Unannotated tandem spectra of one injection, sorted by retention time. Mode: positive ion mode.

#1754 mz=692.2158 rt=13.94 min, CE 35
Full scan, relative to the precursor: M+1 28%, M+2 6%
Very strong: m/z 501.494, 560.356, 415.337
Strong: m/z 555.323, 466.301, 559.366, 516.176, 577.159, 526.491
Medium: m/z 381.073, 530.157, 475.501

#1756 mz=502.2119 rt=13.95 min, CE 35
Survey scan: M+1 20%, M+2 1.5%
Very strong: m/z 338.847
Strong: m/z 320.874
Medium: m/z 456.069, 163.137, 483.372, 339.948
Weak: m/z 205.031, 440.266, 415.103, 310.243

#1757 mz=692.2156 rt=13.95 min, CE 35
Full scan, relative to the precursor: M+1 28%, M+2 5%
Very strong: m/z 528.206, 601.548
Strong: m/z 534.406, 646.260, 530.552, 423.981, 616.351, 510.499, 559.696, 475.483, 674.662, 592.716, 575.459
Medium: m/z 584.448, 529.287

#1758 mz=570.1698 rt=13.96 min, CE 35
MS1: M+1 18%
Very strong: m/z 552.446, 406.845
Strong: m/z 436.511, 551.313, 308.220, 393.687
Medium: m/z 212.813, 435.179, 309.110, 510.188, 342.260, 441.175, 424.240, 541.470, 170.203, 386.188, 454.681, 471.486, 359.010, 493.146, 390.333, 464.472
Weak: m/z 423.215, 402.415, 323.135, 422.293, 433.416, 399.375

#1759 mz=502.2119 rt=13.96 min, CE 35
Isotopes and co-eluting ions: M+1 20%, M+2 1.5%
Very strong: m/z 485.186
Strong: m/z 388.269, 405.815
Medium: m/z 302.191, 497.101, 374.357, 245.060, 486.225, 484.303, 354.436, 321.042, 294.711, 467.256, 242.277
Weak: m/z 457.254, 494.325, 413.355, 339.989, 370.383, 371.372, 224.223, 208.242, 365.393, 324.263, 237.185, 357.167, 147.170, 339.197

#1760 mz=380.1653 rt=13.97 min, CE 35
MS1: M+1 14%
Very strong: m/z 263.055
Weak: m/z 259.080

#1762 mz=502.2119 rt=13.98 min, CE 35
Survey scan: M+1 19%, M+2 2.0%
Very strong: m/z 485.289, 374.051
Strong: m/z 339.146
Medium: m/z 340.087, 259.020, 368.139, 387.445, 286.267, 312.048, 230.218, 390.403, 244.094, 356.074, 443.208, 456.995, 438.479, 315.064
Weak: m/z 338.180, 355.136, 473.246, 415.333, 423.271, 458.185, 247.204, 486.444, 291.178, 337.098, 384.251

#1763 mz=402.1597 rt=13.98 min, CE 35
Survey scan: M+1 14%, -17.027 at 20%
Very strong: m/z 338.846
Strong: m/z 321.095
Weak: m/z 385.039, 384.234

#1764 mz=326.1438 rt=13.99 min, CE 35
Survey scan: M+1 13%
Very strong: m/z 269.193
Medium: m/z 117.986, 268.121
Weak: m/z 270.236, 308.204, 213.153

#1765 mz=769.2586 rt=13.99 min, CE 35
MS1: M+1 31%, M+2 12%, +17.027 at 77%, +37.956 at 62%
Very strong: m/z 519.376, 706.804
Strong: m/z 663.614, 546.967
Medium: m/z 412.754, 733.574, 405.063, 672.448, 299.151, 723.209

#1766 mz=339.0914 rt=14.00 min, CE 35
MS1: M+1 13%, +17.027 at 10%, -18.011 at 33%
Very strong: m/z 321.116
Medium: m/z 210.035, 311.235, 320.354, 309.153, 176.949, 207.246, 322.056, 303.174, 277.088, 222.951
Weak: m/z 205.078, 325.357, 281.962, 293.069, 237.941, 206.185, 226.235, 249.893, 295.311, 280.908, 125.985, 176.108, 275.087, 285.040, 158.960, 257.167, 263.222

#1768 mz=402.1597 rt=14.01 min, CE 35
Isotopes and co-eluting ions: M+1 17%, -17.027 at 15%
Very strong: m/z 338.912
Strong: m/z 320.836
Medium: m/z 338.242
Weak: m/z 384.698

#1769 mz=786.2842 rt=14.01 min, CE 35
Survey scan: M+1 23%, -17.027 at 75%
Very strong: m/z 521.423, 767.842
Strong: m/z 543.393, 481.295, 740.156, 640.042, 768.542, 444.420, 769.518, 669.606
Medium: m/z 624.229, 503.792, 655.309, 537.081

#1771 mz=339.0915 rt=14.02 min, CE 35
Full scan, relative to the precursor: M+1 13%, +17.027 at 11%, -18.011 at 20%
Very strong: m/z 321.277
Medium: m/z 307.873, 293.125, 303.228, 210.115, 302.353, 223.017
Weak: m/z 277.132, 158.934, 279.255, 309.219, 130.091, 233.289, 322.089, 204.913, 127.036, 180.075, 216.167, 269.259, 157.039, 217.067, 276.046, 215.161, 163.029, 191.999, 249.082, 164.131

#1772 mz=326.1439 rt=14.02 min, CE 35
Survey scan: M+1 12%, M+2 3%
Very strong: m/z 269.179
Medium: m/z 268.162, 270.256, 118.039
Weak: m/z 308.072

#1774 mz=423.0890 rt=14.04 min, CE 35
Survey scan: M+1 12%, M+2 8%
Very strong: m/z 247.090
Weak: m/z 358.750, 348.064, 405.205

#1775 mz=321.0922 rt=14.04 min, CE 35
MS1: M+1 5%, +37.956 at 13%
Very strong: m/z 303.036
Medium: m/z 304.036, 286.031, 285.045
Weak: m/z 192.056

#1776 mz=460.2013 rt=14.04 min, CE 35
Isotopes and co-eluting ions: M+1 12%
Very strong: m/z 297.850, 280.119
Strong: m/z 325.068, 245.031, 441.928
Medium: m/z 424.782, 324.340, 416.397, 144.998, 275.159, 163.063, 407.090, 406.457, 259.101, 279.294, 289.176, 321.194, 342.866
Weak: m/z 249.049, 246.121, 327.255, 276.857, 307.099, 151.991, 399.380, 443.455, 391.420, 320.399

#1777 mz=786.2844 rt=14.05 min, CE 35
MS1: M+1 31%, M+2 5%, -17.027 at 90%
Very strong: m/z 665.138, 653.317
Strong: m/z 414.177, 471.751, 358.164, 749.725, 531.380, 495.597, 715.146, 401.193, 738.290, 652.430, 768.649
Medium: m/z 560.528, 613.361, 710.259, 523.391, 522.310, 635.775, 657.202, 524.318, 750.523

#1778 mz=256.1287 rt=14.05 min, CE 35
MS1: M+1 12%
Very strong: m/z 154.998
Medium: m/z 114.009, 124.028, 97.024, 99.002

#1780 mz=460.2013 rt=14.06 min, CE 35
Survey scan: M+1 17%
Very strong: m/z 280.010, 298.192
Strong: m/z 324.916, 289.001, 406.843, 245.179
Medium: m/z 442.206, 441.507, 275.171, 416.179, 342.654, 163.072, 249.031, 144.994, 306.995, 321.019, 389.067, 324.295
Weak: m/z 231.070, 425.222, 443.191, 328.320, 338.852, 371.039, 194.086, 151.942, 230.262, 295.221

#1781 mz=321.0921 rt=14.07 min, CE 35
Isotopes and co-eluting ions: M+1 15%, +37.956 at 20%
Very strong: m/z 303.054
Medium: m/z 304.040, 285.129, 286.033

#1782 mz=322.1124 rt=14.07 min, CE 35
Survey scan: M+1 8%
Very strong: m/z 304.033, 117.973, 277.922
Strong: m/z 303.086
Medium: m/z 286.066, 305.037, 287.104
Weak: m/z 285.168

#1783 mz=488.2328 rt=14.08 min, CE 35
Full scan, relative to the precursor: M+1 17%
Very strong: m/z 470.269, 359.049
Strong: m/z 383.406, 239.014, 325.052, 470.884
Medium: m/z 370.740, 469.556, 209.265, 373.337, 326.267, 290.249, 415.244, 425.115, 229.234, 372.093, 279.997, 162.898, 400.404, 296.081, 363.022, 178.142, 212.151, 144.983, 452.347
Weak: m/z 444.267, 423.195, 442.100

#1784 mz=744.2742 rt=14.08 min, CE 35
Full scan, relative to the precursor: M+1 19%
Very strong: m/z 604.201, 622.079
Medium: m/z 612.475, 725.945
Weak: m/z 582.296, 630.442, 654.189, 490.240, 480.452, 597.752, 623.872, 614.492, 329.958, 611.714, 700.400, 708.245

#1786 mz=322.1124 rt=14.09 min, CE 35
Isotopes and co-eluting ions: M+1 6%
Very strong: m/z 118.064, 304.052, 278.000
Strong: m/z 303.067
Medium: m/z 286.041, 305.127
Weak: m/z 287.113, 285.010

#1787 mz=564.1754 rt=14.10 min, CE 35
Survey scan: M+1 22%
Very strong: m/z 432.262
Strong: m/z 545.813, 453.227
Medium: m/z 388.055, 452.221, 448.117, 430.011, 435.040, 360.171, 420.091, 246.193, 390.301, 492.600, 296.338, 546.562, 402.417, 417.263, 294.000, 361.305, 342.341, 393.336, 414.344, 474.855, 431.049
Weak: m/z 466.250, 412.195, 471.220, 446.814

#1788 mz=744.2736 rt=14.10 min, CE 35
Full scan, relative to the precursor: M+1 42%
Very strong: m/z 604.099
Strong: m/z 622.221
Weak: m/z 713.047, 593.124, 516.075, 480.122

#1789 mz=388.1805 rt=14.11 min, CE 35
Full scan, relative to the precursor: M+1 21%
Very strong: m/z 324.964, 208.774, 299.895
Medium: m/z 344.016, 370.306, 162.874, 370.987, 144.997, 379.205
Weak: m/z 369.408, 255.996, 341.955, 288.707

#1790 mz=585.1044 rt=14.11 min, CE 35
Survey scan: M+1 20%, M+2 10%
Very strong: m/z 381.096, 567.151
Strong: m/z 493.038, 455.120
Medium: m/z 566.186, 451.099, 303.084, 439.157, 362.938, 423.244, 409.159, 404.940, 422.196, 233.121, 540.427, 487.711, 486.998, 331.204, 332.882, 479.218
Weak: m/z 505.165, 395.146, 387.269, 322.954, 270.962, 470.136, 344.268, 241.206

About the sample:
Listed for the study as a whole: Petroselinum crispum, blank sample
MS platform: LTQ-FT (Thermo Fisher Scientific)
Sample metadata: treatment: cultivation shelf grown; tissue: root; cultivar: Paramount
Study: LC-MS analysis of parsley
Repository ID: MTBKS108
